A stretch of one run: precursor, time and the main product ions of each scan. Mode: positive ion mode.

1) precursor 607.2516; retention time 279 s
247.0575;73,
257.0789;6,
261.0728;7,
311.1250;28,
325.1049;100,
325.1411;19,
326.1064;7,
339.1562;7,
340.1272;6,
353.1362;24,
369.1679;14,
575.2291;9,
589.2350;5,
607.2515;56

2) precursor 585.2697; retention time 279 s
169.0861;8,
181.0856;53,
182.0894;4,
193.0863;5,
209.0809;18,
211.0961;17,
223.0963;100,
224.0998;4,
257.1172;4,
315.1579;15,
343.1524;8,
425.1938;5,
467.2056;4,
535.2314;5

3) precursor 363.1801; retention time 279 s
148.0517;2,
150.0676;4,
151.0751;2,
163.0754;2,
164.0833;6,
165.0546;9,
165.0909;2,
166.0624;8,
167.0704;3,
180.0780;46,
181.0858;94,
182.0894;6,
195.1016;100,
196.1049;5

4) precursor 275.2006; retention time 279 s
67.0548;35,
69.0705;33,
79.0548;33,
81.0704;63,
91.0546;48,
93.0703;40,
95.0859;43,
105.0702;85,
107.0859;40,
119.0857;77,
133.1012;100,
145.1012;40,
147.1168;76,
275.2004;96

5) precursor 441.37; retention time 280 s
64.0308;85,
81.0703;62,
95.0860;90,
107.0859;69,
109.1014;100,
119.0856;50,
121.1014;76,
123.1169;74,
133.1013;58,
135.1169;72,
149.1325;53,
161.1322;48,
175.1481;68,
187.1486;49

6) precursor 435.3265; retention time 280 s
95.0860;68,
107.0859;100,
109.1014;82,
119.0857;88,
121.1012;99,
133.1013;97,
135.0804;62,
137.0960;63,
145.1011;66,
147.1170;66,
149.0963;70,
159.1167;83,
173.1321;65,
435.3256;96

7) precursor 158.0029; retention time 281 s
55.9351;11,
74.9381;8,
76.9335;4,
78.9975;20,
97.0080;30,
102.0918;5,
106.9923;100,
115.9643;24,
117.9597;12,
125.0026;100,
128.9509;14,
133.9747;3,
135.9454;7,
146.9614;4

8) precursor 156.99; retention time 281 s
53.9398;2,
72.9377;3,
74.9381;30,
78.9976;15,
92.9485;10,
97.0080;27,
106.9922;76,
110.0716;2,
113.9640;2,
115.9643;100,
125.0026;80,
126.9554;3,
130.0078;2,
133.9746;18

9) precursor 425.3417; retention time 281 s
69.0704;30,
81.0704;58,
95.0859;100,
107.0858;39,
109.1014;55,
119.0857;33,
121.1013;46,
123.1170;44,
133.1012;52,
137.1325;35,
147.1168;39,
149.1324;31,
161.1323;39,
227.1792;29

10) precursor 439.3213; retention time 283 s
85.0654;36,
95.0859;55,
107.0859;41,
109.1014;38,
121.1014;45,
133.1013;52,
135.0806;75,
135.1170;30,
137.0962;100,
147.1167;29,
149.0961;45,
159.1169;29,
161.1325;35,
173.1325;38

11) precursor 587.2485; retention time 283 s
63.9989;21,
64.0025;57,
181.0861;55,
193.0862;11,
209.0811;23,
211.0975;11,
221.0808;28,
223.0965;100,
237.0758;21,
247.1330;53,
271.1324;10,
289.1428;35,
299.1274;55,
444.1779;24

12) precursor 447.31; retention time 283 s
64.0669;72,
95.0858;58,
107.0860;75,
119.0858;77,
121.1014;70,
133.1013;86,
135.1169;97,
147.1167;88,
149.1328;60,
159.1168;56,
195.1373;52,
229.1589;100,
393.2757;55,
411.2915;58

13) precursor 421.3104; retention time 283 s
85.0653;100,
95.0860;70,
107.0858;62,
119.0858;57,
121.1013;82,
133.1012;88,
137.0961;78,
145.1012;56,
149.0959;89,
159.1166;89,
173.1324;70,
187.1480;64,
215.1429;63,
421.3099;95

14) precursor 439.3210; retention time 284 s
63.9978;60,
85.0653;46,
95.0859;69,
107.0858;51,
109.1013;59,
121.1013;58,
133.1013;48,
135.0804;77,
135.1168;48,
137.0961;100,
147.1171;43,
149.0960;59,
159.1167;49,
161.1326;43

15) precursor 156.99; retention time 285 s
72.9377;2,
74.9381;33,
78.9975;13,
92.9485;10,
97.0080;25,
106.9922;67,
110.0714;3,
113.9641;2,
115.9643;100,
116.9726;2,
125.0026;76,
126.9555;3,
130.0078;2,
133.9747;17

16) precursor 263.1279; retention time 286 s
175.0753;15,
189.0909;6,
195.0652;7,
203.0702;8,
209.0809;25,
213.0910;17,
217.1223;6,
221.0815;11,
221.1170;15,
233.0807;30,
245.1171;65,
246.1210;6,
248.1042;21,
263.1276;100

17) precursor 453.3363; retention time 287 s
81.0704;49,
95.0860;100,
107.0858;84,
109.1014;85,
119.0859;65,
121.1015;83,
123.1172;48,
133.1013;64,
135.1168;61,
145.1015;47,
149.1324;51,
161.1327;63,
175.1482;54,
201.1636;61

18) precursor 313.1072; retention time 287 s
103.0546;56,
131.0493;100,
135.0442;52,
135.0807;19,
137.0599;31,
148.0519;57,
161.0597;29,
163.0754;57,
165.0547;17,
176.0469;47,
179.0704;13,
195.0806;17,
223.0755;16,
313.1068;17

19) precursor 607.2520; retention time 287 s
63.9510;30,
211.0965;41,
231.0628;47,
243.0627;75,
271.0943;14,
275.0889;59,
297.1094;9,
299.1254;41,
325.1401;24,
341.1358;10,
355.1514;100,
356.1556;9,
507.1952;11,
607.2508;81

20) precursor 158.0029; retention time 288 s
55.9351;12,
74.9382;10,
76.9336;4,
78.9976;19,
97.0080;29,
102.0917;4,
106.9923;100,
115.9643;26,
117.9597;13,
125.0027;98,
128.9509;14,
133.9747;4,
135.9454;7,
146.9613;4

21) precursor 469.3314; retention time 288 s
95.0859;62,
107.0859;67,
109.1017;53,
119.0857;43,
121.1016;69,
133.1013;55,
145.1013;41,
147.1169;49,
159.1168;73,
161.1323;44,
173.1322;51,
175.1485;49,
187.1481;46,
439.3201;100

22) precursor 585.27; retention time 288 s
181.0854;34,
191.0708;10,
205.0856;3,
209.0810;21,
223.0965;100,
224.0999;5,
237.1126;8,
257.1174;3,
271.1327;4,
273.1493;3,
289.1426;12,
297.1480;3,
299.1276;20,
315.1591;9

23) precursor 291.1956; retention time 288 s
55.0550;54,
67.0549;54,
71.0861;51,
79.0548;56,
81.0704;76,
93.0703;76,
95.0860;56,
107.0496;100,
107.0859;55,
119.0856;54,
121.0649;51,
163.1118;76,
179.1063;60,
291.1963;71

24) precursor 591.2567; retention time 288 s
231.0625;3,
243.0627;28,
299.1253;18,
315.1200;37,
323.1253;10,
337.1411;11,
338.1462;8,
339.1558;7,
341.1371;4,
543.1992;12,
559.2286;5,
561.2092;19,
573.2441;7,
591.2567;100

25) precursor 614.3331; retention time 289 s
169.0859;6,
181.0856;56,
193.0858;17,
195.1019;17,
209.0813;19,
211.0960;27,
219.1015;12,
221.0810;15,
223.0963;44,
237.1120;42,
283.1334;13,
297.1486;14,
301.1434;100,
302.1465;7

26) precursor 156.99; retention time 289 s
72.9376;2,
74.9381;30,
78.9975;12,
92.9485;10,
97.0080;20,
102.0918;2,
106.9922;61,
110.0716;2,
113.9640;2,
115.9643;100,
116.9730;2,
125.0026;66,
126.9555;2,
133.9747;17

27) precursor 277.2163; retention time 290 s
67.0549;86,
69.0705;33,
79.0548;49,
81.0704;90,
93.0703;98,
95.0860;74,
107.0858;80,
109.1016;47,
119.0855;38,
121.1013;52,
135.1166;55,
147.1171;33,
149.1328;49,
277.2158;100

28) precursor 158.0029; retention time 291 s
55.9352;11,
74.9381;10,
76.9336;5,
78.9976;19,
97.0080;32,
102.0917;4,
106.9923;100,
115.9644;27,
117.9597;13,
125.0027;98,
128.9509;13,
133.9748;5,
135.9454;7,
146.9614;4

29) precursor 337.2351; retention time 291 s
64.0201;21,
64.0238;12,
81.0702;3,
153.0874;2,
209.0104;3,
209.0806;5,
210.0844;5,
223.0960;3,
224.1006;3,
242.7616;2,
243.1444;3,
278.1472;17,
295.0962;4,
337.2350;100

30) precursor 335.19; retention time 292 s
95.0860;4,
107.0858;4,
179.0705;4,
191.0698;11,
193.0858;12,
209.0809;44,
211.0963;10,
221.0810;9,
223.0965;55,
224.0998;6,
227.1058;13,
237.1118;4,
259.1342;4,
277.1432;100

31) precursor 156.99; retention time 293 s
53.9398;2,
72.9377;2,
74.9381;33,
78.9975;12,
92.9485;10,
97.0080;23,
106.9923;63,
110.0717;2,
113.9638;2,
115.9643;100,
116.9727;2,
125.0026;71,
126.9555;2,
133.9747;17

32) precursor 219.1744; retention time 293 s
105.0702;14,
121.1015;15,
133.1011;13,
134.9560;14,
135.1170;10,
145.1013;14,
159.0070;10,
159.1171;17,
161.1325;16,
175.1480;12,
192.9631;14,
201.1634;14,
203.1430;23,
219.1742;100

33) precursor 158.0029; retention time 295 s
55.9351;10,
72.0450;4,
74.9381;11,
76.9335;5,
78.9976;17,
97.0080;33,
102.0917;4,
106.9923;89,
115.9643;29,
117.9597;14,
125.0026;100,
128.9508;12,
133.9747;5,
135.9454;5

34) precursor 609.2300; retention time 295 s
231.0633;10,
243.0629;9,
245.0423;15,
291.0839;6,
299.1253;38,
300.1291;38,
301.1040;39,
315.1199;11,
341.1357;16,
357.1302;24,
359.1477;7,
371.1466;12,
539.1885;29,
609.2310;100

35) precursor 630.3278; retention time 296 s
123.0805;9,
169.0861;5,
181.0859;54,
197.0807;5,
209.0808;9,
211.0964;10,
223.0964;100,
224.0997;5,
237.1119;4,
273.1481;12,
291.1589;7,
301.1431;4,
315.1586;9,
333.1689;4

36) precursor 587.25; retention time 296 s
181.0858;41,
182.0892;6,
202.9661;26,
208.0733;7,
209.0811;7,
211.0962;8,
221.0813;4,
223.0964;100,
224.0999;17,
237.0756;74,
247.1324;11,
289.1437;12,
299.1269;21,
444.1763;5

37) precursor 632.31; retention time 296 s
123.0806;5,
169.0858;5,
181.0860;44,
182.0894;10,
209.0810;9,
211.0967;8,
223.0965;100,
224.0999;24,
237.0758;56,
247.1331;6,
251.0915;5,
289.1433;13,
299.1277;14,
316.1626;4

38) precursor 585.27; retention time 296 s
123.0807;9,
169.0853;4,
181.0859;56,
191.0706;3,
193.0861;3,
197.0804;4,
205.0857;17,
209.0809;13,
211.0968;6,
223.0964;100,
224.0994;7,
237.1113;5,
273.1482;7,
315.1594;5

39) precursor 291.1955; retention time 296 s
71.0862;100,
91.0546;10,
95.0496;20,
95.0860;18,
99.0808;74,
107.0495;16,
107.0859;11,
151.1118;25,
175.1120;17,
177.0910;14,
179.1069;12,
193.1223;35,
245.1898;15,
291.1954;15

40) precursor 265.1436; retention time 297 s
177.0910;57,
181.0860;30,
190.0622;11,
191.0702;22,
204.0780;16,
205.0858;48,
216.1147;13,
219.1023;10,
219.1376;22,
223.0964;56,
223.1313;21,
235.0964;65,
247.1328;73,
265.1433;100

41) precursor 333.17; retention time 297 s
81.0705;10,
95.0860;8,
123.0807;15,
169.0859;12,
181.0859;40,
191.0701;11,
193.0856;11,
197.0807;7,
209.0807;21,
211.0964;9,
223.0964;100,
241.1227;6,
273.1498;11,
275.1284;11

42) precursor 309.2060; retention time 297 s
67.0549;17,
71.0861;100,
81.0705;21,
93.0704;18,
95.0498;33,
95.0859;25,
99.0808;80,
107.0859;27,
123.0807;21,
151.1115;49,
175.1115;20,
179.1072;25,
193.1226;27,
245.1903;21

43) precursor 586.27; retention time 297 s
123.0805;8,
181.0860;55,
182.0895;7,
193.0853;4,
205.0862;13,
209.0808;12,
211.0955;5,
223.0964;100,
224.0998;16,
237.0758;15,
237.1124;4,
273.1474;6,
289.1425;5,
299.1275;4

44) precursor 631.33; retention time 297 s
123.0805;9,
169.0858;5,
181.0857;50,
182.0891;6,
197.0809;5,
209.0804;10,
211.0962;8,
223.0963;100,
224.0996;16,
237.0761;6,
237.1113;3,
273.1479;11,
291.1586;6,
315.1588;8

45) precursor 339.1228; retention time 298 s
131.0493;29,
135.0441;48,
149.0598;33,
157.0648;31,
177.0546;39,
199.0754;29,
231.0803;63,
259.0752;41,
261.0907;32,
263.1063;31,
289.0858;100,
292.0727;27,
306.0883;74,
321.1118;38

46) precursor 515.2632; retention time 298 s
51.0340;1,
60.0898;1,
98.0802;1,
123.0807;1,
137.0959;1,
142.0630;1,
181.0857;31,
182.0898;1,
186.1019;1,
223.0965;4,
353.3987;1,
388.1984;1,
487.2671;11,
515.2626;100

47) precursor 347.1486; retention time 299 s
91.0546;5,
119.0495;5,
121.0650;15,
149.0596;7,
164.0830;3,
165.0547;41,
166.0617;4,
167.0702;5,
179.0703;100,
180.0779;31,
181.0859;40,
182.0896;4,
195.1016;61,
196.1048;4

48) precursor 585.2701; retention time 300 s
123.0805;7,
169.0857;3,
181.0859;46,
193.0853;3,
197.0813;4,
205.0859;26,
209.0802;12,
211.0965;5,
223.0964;100,
224.1000;6,
237.1116;7,
273.1486;6,
275.1277;4,
315.1590;4

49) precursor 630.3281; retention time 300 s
64.0193;4,
123.0806;9,
169.0861;5,
181.0859;51,
197.0811;4,
209.0809;10,
211.0965;8,
223.0964;100,
224.0996;5,
273.1483;11,
291.1590;6,
301.1425;3,
315.1592;8,
333.1697;4

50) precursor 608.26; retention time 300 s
223.0964;2,
231.0628;6,
243.0627;10,
244.0663;1,
245.0790;1,
275.0893;3,
299.1254;100,
300.1288;26,
301.1317;1,
341.1358;6,
342.1393;2,
355.1515;10,
356.1552;4

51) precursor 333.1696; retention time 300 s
64.0647;10,
81.0705;11,
95.0859;8,
123.0807;18,
169.0859;11,
181.0859;42,
191.0700;11,
193.0854;12,
197.0805;7,
209.0806;21,
211.0964;11,
223.0964;100,
273.1477;12,
275.1281;12

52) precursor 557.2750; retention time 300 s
95.0858;2,
169.0857;3,
181.0859;100,
182.0894;6,
191.0702;3,
193.0848;2,
195.1020;2,
205.0860;3,
208.0729;3,
209.0810;11,
211.0960;1,
223.0965;79,
224.0997;5,
237.1120;6

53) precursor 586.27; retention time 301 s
123.0806;7,
181.0860;57,
182.0893;8,
193.0862;4,
205.0863;27,
206.0891;4,
209.0809;15,
211.0967;5,
223.0965;100,
224.0998;22,
237.1123;6,
273.1491;5,
278.1158;15,
299.1262;13

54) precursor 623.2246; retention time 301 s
179.1836;3,
181.0870;5,
209.0817;5,
223.0964;29,
247.0366;16,
259.0375;5,
303.1582;5,
315.0982;100,
324.3089;4,
577.2396;5

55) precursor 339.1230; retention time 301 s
55.0186;24,
131.0494;37,
135.0441;43,
157.0647;33,
177.0552;33,
189.0907;24,
199.0756;26,
231.0805;65,
259.0753;39,
263.1067;28,
289.0858;100,
292.0732;28,
306.0884;58,
321.1129;28

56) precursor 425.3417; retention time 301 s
81.0704;47,
85.0653;74,
95.0860;100,
107.0859;49,
109.1015;89,
121.1014;61,
123.1171;48,
133.1013;36,
135.1170;44,
137.1325;43,
149.1325;50,
159.1169;40,
163.1483;42,
201.1639;45

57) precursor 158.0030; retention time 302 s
55.9351;9,
74.9381;12,
76.9336;5,
78.9976;19,
97.0080;32,
102.0917;4,
106.9923;98,
115.9643;32,
117.9597;16,
125.0027;100,
128.9509;12,
133.9748;5,
135.9454;6,
146.9613;4

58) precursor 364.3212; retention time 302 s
64.0558;2,
86.0606;3,
88.0762;9,
91.0547;100,
92.0582;3,
102.0917;5,
118.0865;5,
212.2367;3,
242.2479;13,
254.2485;3,
256.2634;52,
257.2668;4,
272.2583;34,
364.3209;26

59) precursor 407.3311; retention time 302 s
85.0653;64,
95.0859;95,
107.0860;66,
109.1014;85,
119.0857;62,
121.1014;65,
133.1014;72,
159.1168;68,
161.1325;63,
173.1325;72,
175.1483;93,
187.1483;61,
201.1638;100,
407.3309;55

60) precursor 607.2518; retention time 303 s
223.0954;2,
231.0627;10,
243.0635;11,
244.0697;6,
271.0938;7,
275.0882;2,
286.1145;2,
291.0842;6,
299.1253;100,
300.1281;11,
327.1213;13,
341.1352;9,
355.1515;13,
607.2510;50

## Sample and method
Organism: Euphorbiaceae
Instrument: Q-Exactive Plus
Preparation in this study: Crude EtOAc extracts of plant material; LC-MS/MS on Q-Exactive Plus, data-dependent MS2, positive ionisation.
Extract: ethyl acetate
Method: Q-Exactive Plus, ddMS2, positive mode
Material: plant crude extract
Setting: New Caledonia
Project: New Caledonian Euphorbiaceae part2
